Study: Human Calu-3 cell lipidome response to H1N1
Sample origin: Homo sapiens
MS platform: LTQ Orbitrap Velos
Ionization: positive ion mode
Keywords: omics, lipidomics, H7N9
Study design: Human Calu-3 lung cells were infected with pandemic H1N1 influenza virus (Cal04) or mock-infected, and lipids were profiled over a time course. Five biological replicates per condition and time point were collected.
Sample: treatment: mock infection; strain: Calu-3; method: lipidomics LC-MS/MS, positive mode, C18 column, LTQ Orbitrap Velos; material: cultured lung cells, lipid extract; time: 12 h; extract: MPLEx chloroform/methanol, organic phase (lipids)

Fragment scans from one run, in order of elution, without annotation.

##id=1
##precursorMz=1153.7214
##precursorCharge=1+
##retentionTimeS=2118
Product m/z               relative abundance (%)
409.0967                  50
602.2983                  54
613.6421                  68
646.5443                  29
650.2740                  30
668.4477                  32
765.4398                  41
797.3976                  100
814.2826                  24
848.1039                  25
875.3605                  42
887.4451                  32
946.7717                  61
991.5673                  59
1013.4053                 56
1090.5465                 40
1095.0337                 54
1110.8867                 59
1122.7722                 49
1134.6903                 30
1135.8411                 63
1138.5166                 60

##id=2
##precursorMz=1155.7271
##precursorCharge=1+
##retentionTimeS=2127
Product m/z               relative abundance (%)
578.9637                  4
621.6783                  2
777.4347                  5
794.6250                  4
801.4473                  6
831.7458                  3
833.6506                  3
852.3501                  3
909.1417                  5
913.3844                  2
1031.3535                 9
1052.7264                 4
1068.7913                 3
1070.3517                 10
1075.6704                 2
1095.6064                 4
1099.4028                 100
1101.3085                 4
1111.2181                 3
1137.3184                 7
1137.9658                 3
1146.4108                 10

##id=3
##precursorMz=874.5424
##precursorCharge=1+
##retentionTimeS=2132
Product m/z               relative abundance (%)
458.3838                  9
492.1650                  8
592.4517                  10
650.7361                  8
654.6102                  10
689.7522                  73
712.2167                  14
785.0179                  16
787.6523                  32
789.4816                  41
806.2896                  8
811.5000                  7
812.4301                  8
814.4611                  14
815.7102                  53
817.0424                  10
818.5352                  12
830.0720                  17
844.4325                  8
856.6604                  100
857.6508                  18
858.8699                  15

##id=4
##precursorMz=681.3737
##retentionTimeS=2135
Product m/z               relative abundance (%)
365.1143                  18
369.2072                  27
380.2993                  26
397.2857                  57
406.2354                  25
428.1122                  46
535.5562                  35
578.5015                  22
580.4553                  17
595.6285                  43
599.1899                  24
618.2155                  22
621.2253                  99
625.5391                  68
627.1802                  27
632.4051                  45
638.4843                  33
644.9940                  25
649.3351                  23
662.6431                  100
663.6454                  87
664.5853                  26

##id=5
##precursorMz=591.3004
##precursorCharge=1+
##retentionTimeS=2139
Product m/z               relative abundance (%)
177.0815                  1
303.1744                  1
309.1770                  2
359.2607                  6
397.2516                  2
415.0709                  1
423.1294                  8
448.4558                  1
449.8453                  2
453.2393                  13
465.2505                  2
471.4671                  3
479.1999                  9
503.4491                  2
509.4876                  6
521.3878                  3
530.3153                  2
535.2888                  100
536.3989                  4
545.4665                  2
572.6115                  11
573.4583                  26

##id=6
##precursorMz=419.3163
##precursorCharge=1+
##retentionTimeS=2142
Product m/z               relative abundance (%)
71.0750                   4
85.1108                   8
99.1296                   2
113.0175                  6
127.0388                  44
141.1252                  10
148.9420                  9
261.0645                  23
273.7171                  2
275.0602                  100
279.1770                  3
288.2617                  2
289.1303                  20
293.1102                  18
307.1738                  4

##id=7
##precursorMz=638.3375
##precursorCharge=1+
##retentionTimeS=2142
Product m/z               relative abundance (%)
301.3112                  3
321.2617                  3
363.1133                  3
369.1460                  3
421.2407                  3
433.0978                  13
459.3685                  3
488.1591                  3
519.3346                  3
527.3763                  8
567.4864                  4
577.6283                  4
579.2764                  6
580.3470                  4
581.3810                  3
582.4361                  22
583.2870                  100
595.0169                  3
596.1081                  4
620.6570                  12
621.5740                  12
622.3268                  11

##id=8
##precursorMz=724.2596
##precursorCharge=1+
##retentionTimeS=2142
Product m/z               relative abundance (%)
103.0617                  2
146.9821                  3
184.0730                  22
185.0756                  1
368.0281                  1
653.2220                  2
667.2102                  2
683.2308                  100

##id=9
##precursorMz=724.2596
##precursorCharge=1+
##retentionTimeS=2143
Product m/z               relative abundance (%)
455.2729                  10
466.2108                  8
468.3776                  9
497.4830                  24
505.2716                  19
551.4390                  8
579.5509                  11
599.7155                  10
600.6372                  9
603.6672                  9
625.5781                  78
626.6526                  9
639.1671                  8
663.5665                  19
664.6295                  23
665.9108                  9
679.8502                  15
683.2550                  27
695.5171                  9
705.6924                  35
706.4796                  100
709.2799                  7

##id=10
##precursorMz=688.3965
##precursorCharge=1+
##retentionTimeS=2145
Product m/z               relative abundance (%)
184.0758                  20
309.3127                  11
371.3068                  13
393.4240                  11
431.2178                  10
504.2093                  27
551.7638                  15
558.4194                  12
559.1069                  11
576.3734                  10
587.4854                  10
595.0934                  12
600.1100                  10
600.9667                  11
602.1189                  15
602.8622                  13
629.3400                  100
629.9824                  22
633.4811                  17
642.6516                  36
658.2244                  46
669.8777                  29

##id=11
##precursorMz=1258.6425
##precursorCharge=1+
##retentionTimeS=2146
Product m/z               relative abundance (%)
396.9525                  16
647.1101                  34
691.9805                  19
805.7068                  24
824.6500                  33
955.2068                  19
967.7010                  41
972.6300                  27
1029.6649                 19
1040.3821                 19
1171.4927                 19
1173.7123                 38
1195.6395                 42
1197.0380                 28
1198.8236                 56
1210.4479                 35
1215.9388                 30
1222.7581                 30
1226.4333                 31
1228.5784                 100
1236.5060                 55
1240.4360                 80

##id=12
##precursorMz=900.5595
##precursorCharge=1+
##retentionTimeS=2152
Product m/z               relative abundance (%)
90.0424                   8
124.0454                  10
156.9362                  8
184.0728                  100
185.8938                  9
201.0177                  9
221.9430                  10
286.9897                  22
287.3273                  8
303.3152                  10
341.1079                  10
393.4713                  12
410.9592                  9
437.9754                  10
454.9422                  9
501.2048                  10
584.2482                  9
666.0933                  11
701.0268                  10
815.4807                  21
832.7817                  10

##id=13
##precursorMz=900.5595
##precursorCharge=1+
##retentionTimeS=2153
Product m/z               relative abundance (%)
184.0068                  15
287.0444                  48
531.3862                  20
612.3936                  17
618.3031                  20
637.4786                  21
738.9233                  20
743.4628                  15
780.6544                  21
813.6676                  31
815.5739                  42
816.5714                  17
827.7020                  22
839.9547                  22
840.6909                  22
842.6194                  35
844.4086                  41
865.2354                  29
877.6442                  14
882.7201                  100
883.6246                  43
884.5538                  15

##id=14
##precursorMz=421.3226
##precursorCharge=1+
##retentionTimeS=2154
Product m/z               relative abundance (%)
127.1700                  26
128.1538                  16
129.1291                  7
154.9881                  9
183.0179                  6
262.1619                  7
263.1971                  23
275.1714                  18
276.1515                  68
277.1473                  100
290.3268                  12
291.2098                  20
294.1682                  15
295.0788                  20
309.2387                  17
347.2981                  7
361.2784                  18
365.1935                  13
385.3801                  14
386.3651                  6
403.2222                  69
404.2938                  48

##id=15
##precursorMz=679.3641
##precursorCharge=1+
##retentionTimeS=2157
Product m/z               relative abundance (%)
184.0965                  64
352.3843                  12
441.5370                  24
471.9886                  24
485.3584                  13
528.2914                  12
535.7363                  17
549.2764                  11
556.9866                  13
561.2025                  24
574.5017                  17
591.2750                  11
594.1160                  12
595.8683                  11
617.2904                  17
618.7330                  29
621.3728                  29
623.3582                  14
635.4217                  18
660.6412                  74
661.5471                  100
662.5522                  66

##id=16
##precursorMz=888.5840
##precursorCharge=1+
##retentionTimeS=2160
Product m/z               relative abundance (%)
269.1686                  11
519.2510                  11
616.2952                  12
620.6743                  11
713.6174                  12
743.6290                  24
766.9724                  12
770.5493                  18
786.2903                  14
801.6504                  100
803.5459                  32
813.8733                  18
814.6525                  23
825.8566                  10
828.5815                  14
829.6608                  18
832.6246                  12
845.3304                  22
859.2275                  14
870.6586                  45
871.6035                  14
872.6405                  11

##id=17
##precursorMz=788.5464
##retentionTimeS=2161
Product m/z               relative abundance (%)
184.0562                  100
299.0964                  15
352.4113                  8
485.4684                  8
496.5951                  8
498.3637                  8
504.2284                  8
539.3259                  8
576.1909                  8
603.7063                  71
605.4750                  11
634.9006                  10
647.5475                  19
664.6573                  8
690.4106                  11
728.3110                  25
729.9930                  33
730.7765                  9
732.4138                  10
745.6322                  9
770.7552                  18
771.5901                  19

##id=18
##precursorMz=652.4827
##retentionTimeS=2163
Product m/z               relative abundance (%)
184.0523                  100
185.0688                  47
186.1634                  16
368.3392                  5
416.2556                  3
421.0215                  7
465.4024                  5
517.3798                  3
551.5363                  6
554.0219                  5
558.3062                  3
564.6208                  4
565.4699                  5
579.3013                  4
592.2977                  4
596.5800                  3
608.4349                  6
617.3583                  4
624.3647                  3
634.4461                  18
635.3395                  67
638.8953                  6

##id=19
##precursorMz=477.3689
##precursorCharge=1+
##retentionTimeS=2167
Product m/z               relative abundance (%)
133.0744                  5
149.8176                  7
207.0392                  6
222.9526                  5
239.2852                  8
253.1220                  6
261.0730                  6
302.6896                  5
309.3189                  5
325.9675                  5
336.2199                  5
355.9506                  7
366.2408                  7
381.1646                  6
417.2259                  26
419.2133                  43
420.1712                  7
421.3961                  8
435.3743                  13
450.9766                  9
459.3243                  100
460.3581                  67

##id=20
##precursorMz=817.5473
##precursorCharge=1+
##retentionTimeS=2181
Product m/z               relative abundance (%)
91.8607                   5
120.9674                  8
168.8004                  5
184.0729                  100
185.0771                  9
193.2113                  6
195.0022                  25
227.8288                  5
275.3191                  5
286.7750                  7
313.2723                  14
433.2312                  16
437.5359                  5
505.2315                  34
520.3411                  5
549.4523                  6
570.3579                  5
604.1428                  5
623.5054                  6
634.4564                  5
758.5071                  7
782.2571                  6

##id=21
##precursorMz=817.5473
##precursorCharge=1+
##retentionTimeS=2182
Product m/z               relative abundance (%)
194.9797                  10
407.3409                  9
415.3011                  14
433.3112                  37
505.2549                  100
507.2375                  10
544.3141                  12
557.5497                  6
563.0758                  7
623.6212                  9
645.5813                  31
687.3428                  7
688.5167                  6
716.4871                  8
731.7145                  6
740.9379                  8
744.5038                  13
754.3019                  6
758.7104                  6
763.2306                  6
799.6461                  22
804.2260                  5

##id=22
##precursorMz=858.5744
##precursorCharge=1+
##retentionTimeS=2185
Product m/z               relative abundance (%)
184.0327                  69
436.0875                  16
503.1779                  100
580.7025                  15
591.4203                  38
673.6150                  52
676.5278                  21
687.3119                  13
734.7242                  17
771.5797                  83
773.5048                  25
777.5197                  19
798.3451                  46
799.7197                  54
815.4702                  16
822.5966                  45
823.6302                  15
826.3770                  13
837.1549                  18
840.3890                  47
841.5286                  48
850.4097                  24

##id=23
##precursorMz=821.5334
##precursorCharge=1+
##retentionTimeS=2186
Product m/z               relative abundance (%)
120.9665                  8
129.0576                  5
130.9891                  5
133.8226                  5
146.9809                  9
182.9380                  5
184.0730                  47
270.2971                  5
293.2261                  9
311.2362                  16
339.2882                  100
355.0410                  6
358.1342                  6
367.2645                  8
375.3286                  6
385.2740                  30
462.3871                  6
483.2498                  9
493.3749                  6
638.4822                  18
649.5171                  6
723.5262                  19

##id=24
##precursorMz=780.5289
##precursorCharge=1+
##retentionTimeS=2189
Product m/z               relative abundance (%)
184.0348                  35
328.3416                  6
385.0947                  4
513.1811                  4
555.4658                  4
562.3793                  15
597.5012                  15
635.4337                  12
639.5773                  16
657.1844                  5
657.8040                  4
684.3486                  4
720.5543                  40
721.4915                  100
722.2819                  18
724.4598                  19
737.6187                  5
745.4240                  9
752.6028                  13
762.4126                  41
763.3208                  9
765.4515                  9

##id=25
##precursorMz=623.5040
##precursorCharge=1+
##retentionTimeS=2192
Product m/z               relative abundance (%)
185.0559                  6
201.1901                  6
267.2567                  9
269.1648                  18
269.8960                  7
336.0769                  6
337.3112                  71
339.2446                  100
361.1794                  5
435.2849                  9
461.4093                  6
491.7393                  5
510.2026                  11
511.3514                  10
531.5353                  9
549.5416                  24
564.9514                  6
566.4664                  12
567.2446                  54
567.8572                  7
587.1149                  6
605.4705                  27

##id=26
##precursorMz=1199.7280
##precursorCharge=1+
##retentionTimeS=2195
Product m/z               relative abundance (%)
470.8699                  46
553.4788                  32
731.1492                  62
755.4872                  9
793.5636                  47
843.7300                  27
865.7523                  92
914.9994                  23
927.6404                  29
945.5981                  44
995.8868                  12
1079.5076                 13
1114.6967                 36
1119.6628                 24
1126.1935                 100
1136.3417                 10
1147.8356                 18
1159.0840                 12
1164.0621                 37
1168.0879                 25
1182.0332                 78

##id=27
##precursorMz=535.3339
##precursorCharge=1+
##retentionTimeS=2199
Product m/z               relative abundance (%)
367.1455                  11
423.2081                  100
479.2700                  24
535.3322                  2

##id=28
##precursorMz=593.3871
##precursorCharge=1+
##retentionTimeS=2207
Product m/z               relative abundance (%)
163.0744                  19
184.1139                  9
371.1455                  56
381.3350                  34
452.5306                  22
489.3206                  13
491.3661                  11
506.4282                  18
517.4137                  17
532.7656                  16
533.4867                  21
534.2231                  13
535.3274                  23
537.2956                  29
547.5580                  13
550.2353                  13
552.0783                  9
557.3458                  13
574.5036                  23
575.4834                  100
584.3641                  21
585.1605                  56

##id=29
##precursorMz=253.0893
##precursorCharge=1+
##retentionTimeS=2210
Product m/z               relative abundance (%)
99.0444                   2
137.1264                  5
140.1788                  2
150.9578                  4
167.0683                  2
169.1193                  4
174.9362                  20
177.0777                  9
179.0462                  5
181.0936                  4
192.0185                  3
193.0109                  33
195.0763                  58
196.2162                  2
197.1353                  6
207.1315                  4
209.1715                  2
211.0829                  70
217.1450                  21
221.2675                  2
235.2216                  100
236.2609                  6

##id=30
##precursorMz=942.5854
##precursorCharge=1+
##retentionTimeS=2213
Product m/z               relative abundance (%)
367.3710                  17
390.0310                  21
493.3341                  19
501.5610                  22
533.2935                  20
545.3214                  21
701.4243                  34
704.5381                  28
716.4590                  16
736.5745                  24
797.7039                  37
810.4828                  32
824.6199                  19
857.5812                  38
862.9645                  45
872.8600                  34
882.6882                  52
884.5157                  26
917.7401                  19
924.7220                  100
925.8610                  58
926.6545                  25
